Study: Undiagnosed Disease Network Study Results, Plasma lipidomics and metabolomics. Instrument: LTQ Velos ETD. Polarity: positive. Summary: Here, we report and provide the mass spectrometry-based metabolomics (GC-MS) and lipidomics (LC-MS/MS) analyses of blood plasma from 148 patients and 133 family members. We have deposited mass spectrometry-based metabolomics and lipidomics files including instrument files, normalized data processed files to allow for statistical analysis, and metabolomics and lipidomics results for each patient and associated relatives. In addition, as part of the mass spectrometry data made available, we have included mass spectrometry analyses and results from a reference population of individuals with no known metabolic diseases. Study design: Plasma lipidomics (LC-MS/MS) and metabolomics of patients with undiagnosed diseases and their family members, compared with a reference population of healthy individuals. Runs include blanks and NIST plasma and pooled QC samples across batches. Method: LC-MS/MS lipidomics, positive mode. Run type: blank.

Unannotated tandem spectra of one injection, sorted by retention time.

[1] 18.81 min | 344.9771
mz,intensity
106.1328,13
123.0180,10
243.0637,10
255.3109,27
263.0615,17
271.2189,25
273.1919,9
285.2422,28
297.2123,9
298.9889,23
301.2168,14
303.2035,16
327.3057,100
328.1349,62

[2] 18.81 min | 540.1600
mz,intensity
149.0454,63
151.0421,43
281.0519,26
282.0527,25
283.0492,100
284.0496,32
285.0466,35
300.0630,20
301.0598,79
302.0598,31
303.0578,35
417.0355,27
418.0366,23
419.0342,75

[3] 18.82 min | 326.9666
mz,intensity
123.0696,10
133.1331,24
174.9868,13
177.0755,13
196.9926,19
239.1969,14
250.9326,100
253.2372,21
267.1888,36
281.2463,13
285.0947,9
291.2584,13
308.2936,27
309.2718,75

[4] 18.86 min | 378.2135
mz,intensity
97.0706,29
99.0333,45
113.0057,34
115.0555,36
123.0785,18
141.1134,19
157.1073,49
195.1053,13
196.1456,12
248.0912,23
318.0600,34
343.2392,23
360.3721,100
361.1784,78

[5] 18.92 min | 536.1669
mz,intensity
147.0661,11
149.0453,55
167.0559,8
221.0851,13
223.0645,11
239.0958,5
281.0518,100
299.0626,83
326.9667,11
341.0187,15
344.9774,19
359.0295,14
415.0378,57

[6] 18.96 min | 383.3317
mz,intensity
123.0209,9
157.0846,9
163.1476,8
239.2322,7
247.2300,8
251.1090,6
253.0713,24
271.2382,6
295.1772,13
323.1688,19
325.2341,6
337.3019,11
347.2703,10
365.2749,100

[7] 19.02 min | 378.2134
mz,intensity
97.1192,24
99.0616,42
101.0825,18
113.1439,22
115.0761,26
123.0671,21
141.1833,14
157.1656,27
248.3083,21
318.2490,30
343.1544,27
359.3411,14
360.3281,100
361.2141,77

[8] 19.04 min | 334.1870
mz,intensity
97.0662,32
109.0557,16
113.1552,17
123.0998,17
139.1299,10
149.0421,11
156.9597,16
169.0903,20
171.0729,31
215.1499,34
274.1862,15
299.2380,27
316.1902,65
317.2322,100

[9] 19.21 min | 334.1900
mz,intensity
99.1102,29
111.1396,16
113.0580,12
115.1082,13
157.1032,21
169.1790,21
171.1360,20
215.1337,28
257.2411,9
271.1643,12
274.2733,14
299.1678,25
316.2438,70
317.2559,100

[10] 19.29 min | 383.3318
mz,intensity
123.0315,9
137.1242,8
157.0773,10
163.1518,10
239.1523,8
247.2478,11
251.1576,7
253.1187,18
295.1091,14
323.2268,19
325.1862,8
337.2437,9
347.3208,8
365.2632,100

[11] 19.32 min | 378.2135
mz,intensity
97.0804,29
99.0709,26
113.0459,20
115.0457,21
123.0355,17
141.1195,11
157.0350,40
195.1806,13
248.1893,16
318.2100,24
342.2891,11
343.1739,23
360.3217,79
361.2329,100

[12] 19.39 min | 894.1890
mz,intensity
757.0308,8
845.1275,33
859.0791,100
861.1390,13
877.0952,57

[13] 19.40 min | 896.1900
mz,intensity
759.0456,5
847.0701,33
861.1152,100
863.1585,14
878.5791,16
879.2335,48

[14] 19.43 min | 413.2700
mz,intensity
171.0745,4
209.1370,6
223.1543,7
282.9464,9
301.1390,100
313.0926,40
325.1359,11
339.1249,6
353.3344,9
355.2292,5
367.2840,6
377.1694,5
394.3340,7
395.2783,33

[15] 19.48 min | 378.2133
mz,intensity
99.0494,38
101.1081,16
111.0372,23
113.1107,23
115.0277,20
141.1404,24
157.0872,47
248.1793,18
318.2024,28
342.2221,18
343.2029,28
359.3719,23
360.3364,100
361.2805,73

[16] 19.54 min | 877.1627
mz,intensity
110.8546,27
128.9377,22
133.0854,33
135.1173,23
234.0384,25
325.7922,27
417.0354,23
440.2029,21
470.9561,26
566.6521,22
577.5184,100
603.5370,24
628.7882,23
715.9543,26

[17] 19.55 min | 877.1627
mz,intensity
575.4894,10
577.5017,100
591.3971,10
603.4933,33
747.3886,18
771.0587,25
787.2438,15
816.5779,10
817.4832,26
841.5334,17
845.1719,13
858.6294,19
859.5681,81
860.7357,23

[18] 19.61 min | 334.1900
mz,intensity
97.1056,17
99.0729,15
101.0695,21
123.1431,14
131.0686,9
149.1811,11
169.1765,25
171.1605,16
204.1882,9
215.1809,36
274.2214,15
299.2057,25
316.2155,56
317.2065,100

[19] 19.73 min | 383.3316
mz,intensity
123.0773,6
157.0289,9
163.1705,10
209.1364,6
251.2423,7
253.0510,16
267.1830,7
295.2548,14
309.1830,10
323.1783,23
325.2067,7
337.2596,11
347.2955,9
365.2379,100

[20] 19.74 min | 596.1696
mz,intensity
149.0453,14
221.0851,29
239.0956,11
266.9999,10
281.0518,19
285.0103,24
299.0625,15
355.0710,100
400.9858,14
415.0378,10
418.9964,5

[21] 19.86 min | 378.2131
mz,intensity
99.0384,36
101.0914,19
111.1349,13
112.9957,16
115.1094,31
123.0579,19
141.0158,14
157.0584,23
248.1621,22
318.0280,40
343.2910,27
359.3360,20
360.2799,100
361.1774,87

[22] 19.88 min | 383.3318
mz,intensity
122.9985,8
157.1946,9
163.1468,8
237.0999,7
239.2145,8
247.3096,10
253.1824,16
295.0969,17
309.2988,7
323.1969,23
325.2604,9
337.2053,11
347.2013,8
365.2917,100

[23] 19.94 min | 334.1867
mz,intensity
97.1185,25
99.0445,14
113.0735,13
115.1341,20
149.0799,22
157.1247,21
167.1237,13
168.9841,23
171.1620,22
204.1439,15
215.1160,23
299.1473,21
316.3073,53
317.1751,100

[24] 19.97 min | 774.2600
mz,intensity
280.9526,19
297.0474,19
299.1783,12
341.0385,14
355.0926,52
371.0891,91
429.0117,35
445.0679,100
519.1466,22
644.3124,11
714.4977,13
755.8782,22
756.6851,30
757.6849,78

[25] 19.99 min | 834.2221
mz,intensity
711.1843,5
727.1282,15
785.0826,8
801.2328,7
815.9536,12
817.1569,100

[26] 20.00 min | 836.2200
mz,intensity
713.3210,6
729.1251,13
776.6302,4
787.3249,17
801.3527,4
803.2905,6
809.8896,5
818.6915,46
819.4578,100

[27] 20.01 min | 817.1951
mz,intensity
221.1266,6
623.1293,18
697.1228,32
710.1519,5
711.1682,100
726.0319,5
727.1766,66
757.6831,5
785.1815,37
799.2604,37
800.9389,9

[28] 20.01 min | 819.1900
mz,intensity
611.1523,4
625.1100,16
689.5734,6
698.1725,8
699.2433,22
711.2925,5
713.0867,100
728.2146,9
729.1476,54
786.3414,4
787.2814,41
800.7192,9
801.4401,43
802.6205,11

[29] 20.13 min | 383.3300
mz,intensity
123.0732,10
137.1406,8
157.1740,13
209.1782,8
211.1089,8
239.1252,9
247.2914,13
253.1629,18
295.1850,14
309.1926,8
323.1588,21
337.2227,9
347.2050,11
365.2421,100

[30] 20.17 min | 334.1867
mz,intensity
99.0735,12
111.1165,12
113.0922,13
115.1509,18
123.1221,12
149.0606,14
157.0467,13
167.0598,15
171.0524,17
215.1642,24
274.2223,17
299.2110,20
316.2225,41
317.1876,100

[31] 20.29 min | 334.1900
mz,intensity
97.1203,20
101.1146,25
113.0830,28
123.1484,11
141.1234,11
149.1300,13
169.2175,26
171.1513,31
215.0718,32
259.2564,12
274.1771,22
299.2029,22
316.2185,87
317.1238,100

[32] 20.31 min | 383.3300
mz,intensity
123.0299,9
157.1770,12
163.1268,10
239.2477,7
247.2310,10
251.1591,10
253.2021,20
267.1163,7
281.1985,7
295.1600,17
323.1721,25
337.3728,7
347.2155,10
365.2986,100

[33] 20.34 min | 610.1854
mz,intensity
149.0455,16
221.0853,32
239.0959,11
267.0002,9
281.0522,19
285.0106,23
299.0629,16
344.9780,4
355.0713,100
356.0719,8
400.9864,14
415.0383,10
418.9971,5

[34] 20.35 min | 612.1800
mz,intensity
149.0456,22
221.0855,34
223.0820,13
239.0959,12
281.0524,17
283.0496,13
285.0108,21
287.0081,16
299.0631,13
355.0718,64
356.0724,44
357.0695,100
402.9847,18
417.0368,13

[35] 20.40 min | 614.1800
mz,intensity
149.0453,19
221.0852,26
222.0860,15
223.0815,24
241.0924,10
283.0491,18
285.0106,12
287.0075,24
301.0600,15
355.0710,22
356.0720,32
357.0689,100
358.0691,53
359.0668,53

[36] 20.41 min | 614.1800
mz,intensity
283.0904,5
355.1307,24
356.1424,38
357.1396,100
358.1143,62
359.0745,54
580.2731,4
581.2000,10
596.2484,4
597.2371,6

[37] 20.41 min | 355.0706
mz,intensity
267.0492,100
268.9930,11
285.0060,40
339.0171,10

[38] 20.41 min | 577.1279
mz,intensity
147.0657,14
149.0453,70
221.0851,100
239.0956,28
267.0001,14
281.0520,46
285.0104,33
299.0631,29
326.9662,11
344.9776,25
355.0712,60
400.9852,61
415.0376,26
418.9969,19

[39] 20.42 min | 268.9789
mz,intensity
181.0836,1
268.9793,100

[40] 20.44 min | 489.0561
mz,intensity
149.0451,19
400.9859,100
418.9964,32
489.0564,4

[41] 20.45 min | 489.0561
mz,intensity
401.0107,100
418.9933,8
471.4150,7
472.4346,4
480.8761,5

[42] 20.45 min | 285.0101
mz,intensity
144.8499,8
154.0576,33
187.1296,9
211.1529,15
213.0949,8
225.2356,13
227.0606,11
239.1399,14
249.0921,10
253.0667,18
257.1613,11
267.1949,97
268.3081,21
268.9689,100

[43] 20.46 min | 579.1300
mz,intensity
221.0951,80
222.1195,28
223.1184,28
239.0768,16
281.0544,30
283.0507,30
355.0989,54
356.1303,18
357.0540,100
415.1299,25
416.0896,25
417.0628,49
491.1896,56
561.4816,40

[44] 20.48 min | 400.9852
mz,intensity
123.1210,4
199.0274,14
200.0574,10
283.2390,7
299.1241,45
300.1279,100
301.1936,23
311.2752,62
313.2576,5
355.1379,6
382.3456,15
383.2607,27
384.2756,6
386.0313,18

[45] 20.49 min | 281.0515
mz,intensity
105.0649,6
137.1397,4
139.1505,5
193.2451,7
221.1410,17
223.2035,10
235.2203,23
237.1494,5
245.2104,6
253.2189,5
262.2787,4
263.2107,100
264.1735,6

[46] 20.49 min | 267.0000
mz,intensity
169.0864,1
250.9678,1
251.9761,1
267.0002,100

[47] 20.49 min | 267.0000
mz,intensity
123.1367,21
137.1285,7
165.1952,7
169.0342,23
179.1602,9
203.1890,9
205.0928,13
207.1492,19
209.1712,29
211.1828,15
221.1913,22
239.1720,7
248.2117,10
249.2061,100

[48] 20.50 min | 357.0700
mz,intensity
267.0394,32
268.0722,26
269.0396,100
270.0542,4
271.0942,9
285.1588,12
286.1014,9
287.0924,48
339.2528,6
340.1186,6
341.1072,10

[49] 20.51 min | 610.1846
mz,intensity
149.0453,15
221.0851,29
239.0956,11
266.9999,8
281.0519,18
285.0103,22
299.0626,15
355.0711,100
400.9860,14
415.0379,10
418.9967,5

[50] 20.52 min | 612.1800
mz,intensity
149.0452,25
221.0851,38
223.0813,14
239.0955,13
281.0519,18
283.0491,14
285.0102,25
286.0104,12
287.0073,16
299.0624,16
355.0710,73
356.0717,55
357.0687,100
402.9833,20

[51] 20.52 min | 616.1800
mz,intensity
149.0455,12
151.0422,17
221.0852,16
223.0817,31
283.0493,17
287.0075,18
289.0052,15
356.0732,11
357.0692,53
358.0690,61
359.0673,100
360.0670,34
361.0649,25
404.9807,14

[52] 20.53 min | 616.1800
mz,intensity
283.0836,5
355.1120,4
356.0767,12
357.1023,55
358.0540,58
359.0855,100
360.0614,41
361.0540,28
375.0815,5
583.1483,10
598.5673,7
599.3857,11

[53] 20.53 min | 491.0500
mz,intensity
279.3476,6
391.2130,6
401.0800,13
402.2435,20
403.0759,100
431.2638,20
433.0249,8
447.2761,6
455.1482,7
456.3996,8
472.2808,10
473.3340,46
474.3654,14
482.2880,7

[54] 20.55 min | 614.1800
mz,intensity
149.0453,22
221.0851,26
222.0852,15
223.0815,21
283.0491,17
285.0099,13
287.0077,22
301.0604,14
355.0711,23
356.0721,30
357.0689,100
358.0692,52
359.0667,58
404.9807,12

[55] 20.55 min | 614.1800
mz,intensity
355.0748,20
356.1237,25
357.0946,100
358.0795,48
359.0625,63
373.1177,5
375.0667,5
581.1672,13
597.2748,8

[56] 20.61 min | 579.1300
mz,intensity
222.8842,20
355.0981,13
357.1003,18
447.4381,13
449.3745,21
465.2280,14
477.0903,15
491.2500,31
519.2906,41
521.4043,17
560.5723,46
561.3885,100
562.3554,31
571.1221,19

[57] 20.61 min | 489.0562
mz,intensity
149.0455,22
181.0849,5
193.1545,5
204.9812,13
222.9918,7
239.7484,4
283.1160,8
317.1067,24
335.1175,28
397.7502,5
400.9864,100
418.9969,34
456.7753,4

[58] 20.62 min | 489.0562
mz,intensity
317.2016,26
327.2784,27
328.2562,10
377.1042,28
401.0202,100
418.9951,7
429.0159,13
431.1789,10
443.2262,11
453.2309,19
470.4536,23
471.3643,71
472.3437,36
480.9429,39

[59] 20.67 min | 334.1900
mz,intensity
97.1119,28
99.1303,16
101.0916,33
113.1021,23
115.1097,19
149.1242,21
169.1231,28
171.2098,27
215.0928,27
241.2833,15
274.2364,20
299.1943,34
316.2274,72
317.2001,100

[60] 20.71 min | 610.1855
mz,intensity
149.0454,16
221.0852,30
239.0957,11
267.0000,8
281.0519,18
285.0104,23
299.0627,15
355.0712,100
400.9860,14
415.0379,11
418.9969,5

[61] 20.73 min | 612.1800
mz,intensity
149.0453,25
221.0851,41
223.0812,14
255.2327,14
281.0518,19
283.0489,15
283.2639,17
285.0102,24
287.0074,19
299.0629,15
355.0712,73
356.0721,51
357.0689,100
402.9837,21

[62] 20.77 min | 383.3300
mz,intensity
123.0465,2
137.0214,2
157.0742,2
163.1277,2
247.1774,2
253.2299,4
295.1249,4
323.1998,5
327.1353,2
337.1987,2
347.2310,2
365.2550,22
366.0825,2
383.3345,100

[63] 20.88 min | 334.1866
mz,intensity
99.1327,16
101.0302,19
109.1221,13
111.0466,13
113.0545,12
123.0472,12
157.1197,14
169.1370,17
171.0800,13
215.0346,25
274.1908,15
299.1855,13
316.1780,67
317.1824,100

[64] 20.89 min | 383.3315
mz,intensity
123.1293,8
137.0665,6
157.1453,11
163.1977,10
247.2733,10
253.1566,14
271.2881,7
295.2069,14
323.2512,21
325.3527,7
327.1127,12
337.3169,8
347.2816,9
365.3129,100

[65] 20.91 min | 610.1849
mz,intensity
149.0455,15
221.0854,30
239.0958,11
267.0005,9
281.0522,17
283.2643,11
285.0107,24
299.0629,14
355.0714,100
400.9863,14
415.0382,11
418.9974,5

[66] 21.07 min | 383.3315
mz,intensity
253.0932,6
295.1834,6
323.1691,8
327.1115,100
365.2559,38

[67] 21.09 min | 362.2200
mz,intensity
99.0996,18
113.0825,12
123.1271,8
132.1270,16
133.1244,8
157.1193,11
243.1918,7
260.2780,6
299.1283,6
302.2086,11
327.2207,16
343.2362,7
344.2532,32
345.1977,100

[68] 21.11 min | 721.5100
mz,intensity
255.1931,33
284.2806,19
360.9389,28
465.2544,22
574.7523,22
575.9023,26
588.7423,22
591.4719,67
621.4900,22
661.5578,44
663.7490,42
686.0837,30
703.7643,100
704.7009,44

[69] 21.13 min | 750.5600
mz,intensity
283.3231,31
311.3768,16
312.3718,27
620.4422,24
663.5343,100
689.7223,28
690.5058,20
691.7221,22
692.6713,17
706.8110,16
715.6083,31
731.8821,34
732.6593,94
733.5740,29

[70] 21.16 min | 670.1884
mz,intensity
149.0454,31
221.0852,40
225.0437,29
239.0956,16
266.9998,9
281.0519,17
285.0105,21
299.0627,15
341.0190,100
355.0712,66
359.0295,88
400.9862,16
429.0899,40
475.0054,8

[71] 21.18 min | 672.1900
mz,intensity
149.0453,55
221.0851,67
225.0437,46
239.0957,26
341.0191,90
342.0197,49
343.0172,100
355.0714,61
356.0717,36
357.0690,71
359.0296,87
360.0299,50
361.0273,94
431.0884,47

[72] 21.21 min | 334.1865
mz,intensity
99.0857,16
101.0797,23
109.1022,16
113.0802,17
115.1100,21
157.0537,15
167.2185,15
169.0477,27
171.2012,14
215.1051,38
271.1978,13
299.2670,24
316.2041,59
317.1730,100

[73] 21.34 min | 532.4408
mz,intensity
497.3031,12
514.4410,17
515.3923,100

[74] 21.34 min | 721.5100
mz,intensity
97.0645,31
123.0421,42
132.9819,22
176.8602,20
184.0732,100
215.1968,25
237.1111,23
283.2632,54
284.2686,31
463.3035,27
464.3027,36
465.2489,27
552.5095,24
694.6037,34

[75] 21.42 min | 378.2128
mz,intensity
95.0471,15
97.1164,23
113.0913,15
115.1461,31
123.0686,21
157.1543,31
248.0808,14
315.3376,14
318.1155,44
342.2504,15
343.2684,15
359.3817,30
360.2827,100
361.1833,75

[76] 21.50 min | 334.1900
mz,intensity
97.1108,23
99.1095,20
101.1097,27
113.1398,17
115.0125,13
157.0415,22
169.0742,18
171.1962,18
215.1871,36
257.1846,21
274.1373,18
299.2454,20
316.1730,80
317.1290,100

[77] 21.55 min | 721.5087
mz,intensity
97.0652,43
123.0421,100
169.0466,67
181.0845,63
184.0743,76
193.0826,64
237.1096,60
283.2636,100
284.2681,67
303.1869,47
464.3074,92
465.2555,56
650.7198,41
694.5969,65

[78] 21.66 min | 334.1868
mz,intensity
99.1165,14
101.1384,24
111.1240,10
113.1253,21
149.1051,10
157.0815,18
169.0788,16
171.1838,26
215.1300,51
222.1310,12
271.2265,13
299.1477,29
316.2265,100
317.1862,88

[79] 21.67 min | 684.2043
mz,intensity
149.0455,33
221.0853,47
225.0438,32
239.0958,17
267.0002,9
281.0521,19
285.0106,21
299.0627,16
341.0192,100
355.0714,75
359.0297,93
400.9864,16
429.0903,44
475.0050,8

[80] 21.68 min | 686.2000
mz,intensity
221.0851,68
225.0437,44
341.0187,87
342.0193,52
343.0167,80
355.0711,82
356.0716,54
357.0690,85
359.0295,76
360.0298,50
361.0272,72
429.0898,49
430.0905,48
431.0883,100

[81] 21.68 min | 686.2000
mz,intensity
341.0393,7
342.0609,5
343.0442,9
355.1140,12
356.1137,8
357.1082,16
429.1309,48
430.1772,42
431.1454,100

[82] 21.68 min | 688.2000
mz,intensity
221.0849,48
223.0811,39
342.0186,43
343.0164,93
344.0172,42
356.0715,42
357.0686,100
358.0690,46
359.0611,39
361.0270,85
362.0271,39
431.0882,99
432.0883,62
433.0863,70

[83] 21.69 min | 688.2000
mz,intensity
343.0356,14
344.0266,6
345.0277,6
355.0936,6
356.0842,9
357.0902,20
358.0944,10
359.0623,11
429.1513,17
430.1541,27
431.1196,100
432.1071,62
433.0770,79

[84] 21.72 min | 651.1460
mz,intensity
221.1714,73
281.0916,22
355.0685,69
429.2352,47
463.4686,24
489.0577,58
521.2563,26
563.3331,32
577.3843,29
591.4265,31
607.2731,29
608.7246,100
632.5351,28
633.5127,96

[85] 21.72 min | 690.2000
mz,intensity
149.0451,56
223.0813,57
227.0404,44
343.0164,96
344.0166,92
345.0149,100
346.0147,39
357.0692,65
358.0687,59
359.0661,83
361.0278,92
362.0272,79
363.0246,96
433.0859,54

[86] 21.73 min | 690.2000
mz,intensity
343.0309,8
344.0226,7
345.0920,13
357.0956,13
358.1146,12
359.1048,18
360.0962,8
361.1554,6
430.1653,7
431.1236,42
432.1448,54
433.1158,100
434.0997,45
435.1040,46

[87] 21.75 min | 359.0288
mz,intensity
243.1483,18
267.1219,16
269.1525,31
270.0648,34
271.0663,63
288.2381,20
289.0569,14
299.0359,37
317.1711,13
331.4124,22
340.6947,25
341.3561,100
342.1798,35
343.1238,15

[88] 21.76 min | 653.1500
mz,intensity
267.3235,13
335.1416,16
355.1005,20
409.2144,26
430.0452,15
523.3236,46
539.3232,19
564.5190,20
579.5839,14
593.3702,32
609.1850,21
634.6196,17
635.4772,100
636.4515,52

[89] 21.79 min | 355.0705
mz,intensity
255.1288,9
267.0157,100
268.9958,7
285.0053,40
295.1079,5
299.1532,5
337.2750,10
339.1235,7

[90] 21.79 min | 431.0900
mz,intensity
311.2948,29
341.0238,21
342.0467,25
343.0093,100
359.0497,4
359.9951,5
361.0046,21
413.3186,5

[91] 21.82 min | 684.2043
mz,intensity
149.0453,30
207.0328,8
221.0851,48
225.0436,32
239.0956,18
266.9996,9
281.0518,19
285.0102,20
299.0625,15
341.0188,100
355.0710,74
359.0293,89
400.9857,17
429.0896,47
